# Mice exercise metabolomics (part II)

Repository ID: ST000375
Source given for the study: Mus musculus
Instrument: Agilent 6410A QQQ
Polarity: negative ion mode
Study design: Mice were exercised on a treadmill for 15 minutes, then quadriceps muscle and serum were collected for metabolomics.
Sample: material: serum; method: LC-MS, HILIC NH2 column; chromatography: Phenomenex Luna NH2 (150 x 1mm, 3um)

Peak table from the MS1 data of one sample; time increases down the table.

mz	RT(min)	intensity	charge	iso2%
227.210	27.06	3.1e3	-	-
156.953	27.06	1.2e3	-	-
241.223	27.06	1.1e3	-	-
694.960	27.06	9.1e2	-	-
194.919	27.07	2.4e3	-	-
208.079	27.07	2.3e3	-	-
281.257	27.07	2.0e3	-	-
461.286	27.07	1.6e3	-	-
199.179	27.07	1.4e3	-	-
250.988	27.07	1.3e3	-	-
504.280	27.07	9.5e2	-	-
176.053	27.09	2.9e3	-	-
197.816	27.09	1.7e3	-	-
268.910	27.09	1.1e3	-	-
121.036	27.09	1.0e3	-	-
293.184	27.09	9.6e2	-	-
329.102	27.09	8.1e2	-	-
193.063	27.11	2.1e3	-	-
463.281	27.11	1.4e3	-	-
607.386	27.11	9.3e2	-	-
380.985	27.11	8.2e2	-	-
285.109	27.12	2.6e3	-	-
345.096	27.12	1.5e3	-	-
259.928	27.12	1.1e3	-	-
316.071	27.12	1.0e3	-	-
490.293	27.12	8.2e2	-	-
473.291	27.12	8.0e2	-	-
255.832	27.14	2.9e3	-	-
339.041	27.14	1.9e3	-	-
459.307	27.14	9.0e2	-	-
259.823	27.16	1.2e3	-	-
261.134	27.16	8.2e2	-	-
196.911	27.17	1.5e3	-	-
293.183	27.17	8.2e2	-	-
250.047	27.17	8.1e2	-	-
162.848	27.19	9.5e2	-	-
117.007	27.19	8.3e2	-	-
284.274	27.19	8.3e2	-	-
461.281	27.21	1.5e3	-	-
515.289	27.21	1.1e3	-	-
253.021	27.21	1.1e3	-	-
268.164	27.21	9.1e2	-	-
364.896	27.22	2.9e3	-	-
194.914	27.22	2.2e3	-	-
327.025	27.22	1.8e3	-	-
326.034	27.22	1.0e3	-	-
265.155	27.24	2.3e3	-	-
257.826	27.24	2.2e3	-	-
257.931	27.24	1.2e3	-	-
160.848	27.24	1.0e3	-	-
186.980	27.24	9.5e2	-	-
195.043	27.24	8.9e2	-	-
377.093	27.26	1.1e3	-	-
519.274	27.26	8.6e2	-	-
219.850	27.27	1.7e3	-	-
330.979	27.27	8.9e2	-	-
380.978	27.27	8.8e2	-	-
263.062	27.29	1.3e3	-	-
276.057	27.29	9.3e2	-	-
289.916	27.31	1.2e3	-	-
663.358	27.32	9.0e2	-	-
59.020	27.34	1.3e3	-	-
156.950	27.34	1.0e3	-	-
339.039	27.36	2.0e3	-	-
311.916	27.36	1.2e3	-	-
331.111	27.36	9.2e2	-	-
336.904	27.37	3.0e3	-	-
174.961	27.37	2.3e3	-	-
505.276	27.37	1.0e3	-	-
195.042	27.37	9.9e2	-	-
290.917	27.37	9.2e2	-	-
274.059	27.39	1.7e3	-	-
250.988	27.39	1.3e3	-	-
444.253	27.39	8.8e2	-	-
341.039	27.41	9.9e2	-	-
486.259	27.41	8.4e2	-	-
477.279	27.41	8.4e2	-	-
176.051	27.42	3.0e3	-	-
209.940	27.42	2.5e3	-	-
209.072	27.42	1.3e3	-	-
271.164	27.42	1.1e3	-	-
211.938	27.44	1.4e3	-	-
221.848	27.44	1.2e3	-	-
253.023	27.44	1.0e3	-	-
156.954	27.44	9.4e2	-	-
219.853	27.46	1.4e3	-	-
330.981	27.46	1.3e3	-	-
335.802	27.46	9.4e2	-	-
192.076	27.47	1.1e3	-	-
186.979	27.47	8.5e2	-	-
250.985	27.49	1.3e3	-	-
449.295	27.49	8.8e2	-	-
325.026	27.51	2.6e3	-	-
271.094	27.51	8.2e2	-	-
329.100	27.52	9.0e2	-	-
661.374	27.52	8.1e2	-	-
489.283	27.54	1.5e3	-	-
444.248	27.54	9.2e2	-	-
280.989	27.54	9.1e2	-	-
275.113	27.54	9.1e2	-	-
233.054	27.54	8.0e2	-	-
176.053	27.56	3.0e3	-	-
285.106	27.56	2.7e3	1	-
276.941	27.56	8.4e2	-	-
174.964	27.57	1.9e3	-	-
529.293	27.57	8.0e2	-	-
294.897	27.57	8.0e2	-	-
134.900	27.59	2.1e3	-	-
332.922	27.59	9.3e2	-	-
212.937	27.59	8.5e2	-	-
219.853	27.61	1.6e3	-	-
196.911	27.61	1.3e3	-	-
257.935	27.61	1.0e3	-	-
329.097	27.61	8.6e2	-	-
331.107	27.61	8.2e2	-	-
290.912	27.62	9.4e2	-	-
230.992	27.62	8.8e2	-	-
316.071	27.62	8.0e2	-	-
248.052	27.64	1.7e3	-	-
327.022	27.64	9.5e2	-	-
162.846	27.64	9.3e2	-	-
271.089	27.64	8.7e2	-	-
461.285	27.66	8.2e2	-	-
517.281	27.67	9.3e2	-	-
174.962	27.71	1.8e3	-	-
326.036	27.71	9.8e2	-	-
470.259	27.71	9.5e2	-	-
352.862	27.71	8.5e2	-	-
503.285	27.72	1.1e3	-	-
287.917	27.74	2.2e3	-	-
311.913	27.74	1.1e3	-	-
272.891	27.76	1.3e3	-	-
263.063	27.76	1.2e3	-	-
155.953	27.76	9.2e2	-	-
143.114	27.77	1.8e3	-	-
197.815	27.77	1.5e3	-	-
250.988	27.77	1.4e3	-	-
208.078	27.79	2.5e3	-	-
327.026	27.79	9.1e2	-	-
130.998	27.79	8.4e2	-	-
209.074	27.81	1.3e3	-	-
257.931	27.82	1.1e3	-	-
193.058	27.86	1.9e3	-	-
470.259	27.86	8.7e2	-	-
274.058	27.87	1.4e3	-	-
195.042	27.87	8.1e2	-	-
195.818	27.89	1.4e3	-	-
174.065	27.89	1.2e3	-	-
271.163	27.89	9.1e2	-	-
257.826	27.91	1.9e3	-	-
177.046	27.91	1.5e3	-	-
196.909	27.91	1.2e3	-	-
332.923	27.91	9.6e2	-	-
173.963	27.92	1.9e3	-	-
517.282	27.92	9.2e2	-	-
335.908	27.92	8.4e2	-	-
329.100	27.96	9.6e2	-	-
290.915	27.97	1.0e3	-	-
270.945	27.97	9.3e2	-	-
345.099	28.01	1.2e3	-	-
330.977	28.01	1.0e3	-	-
341.037	28.01	8.8e2	-	-
501.266	28.02	1.0e3	-	-
257.929	28.02	9.4e2	-	-
134.898	28.04	2.1e3	-	-
364.892	28.04	1.8e3	-	-
253.019	28.04	1.1e3	-	-
186.981	28.04	8.5e2	-	-
230.993	28.04	8.1e2	-	-
260.924	28.04	8.1e2	-	-
209.937	28.06	2.0e3	-	-
192.073	28.06	9.6e2	-	-
221.848	28.06	8.8e2	-	-
197.811	28.07	1.6e3	-	-
289.913	28.07	1.1e3	-	-
299.823	28.07	1.1e3	-	-
259.821	28.07	8.3e2	-	-
174.962	28.11	1.8e3	-	-
275.109	28.11	8.1e2	-	-
133.002	28.12	8.7e2	-	-
312.916	28.14	2.3e3	-	-
272.891	28.14	1.7e3	-	-
115.083	28.16	1.8e3	-	-
129.097	28.16	1.0e3	-	-
330.926	28.17	2.0e3	-	-
219.850	28.17	1.4e3	-	-
199.179	28.17	1.4e3	-	-
274.060	28.17	1.2e3	-	-
515.283	28.17	8.9e2	-	-
155.954	28.17	8.4e2	-	-
248.980	28.19	3.0e3	-	-
248.052	28.19	1.5e3	-	-
192.077	28.19	9.8e2	-	-
250.987	28.19	9.6e2	-	-
335.909	28.19	8.7e2	-	-
248.048	28.21	2.0e3	-	-
174.066	28.21	1.1e3	-	-
271.091	28.21	8.9e2	-	-
129.099	28.21	8.1e2	-	-
193.062	28.22	2.2e3	-	-
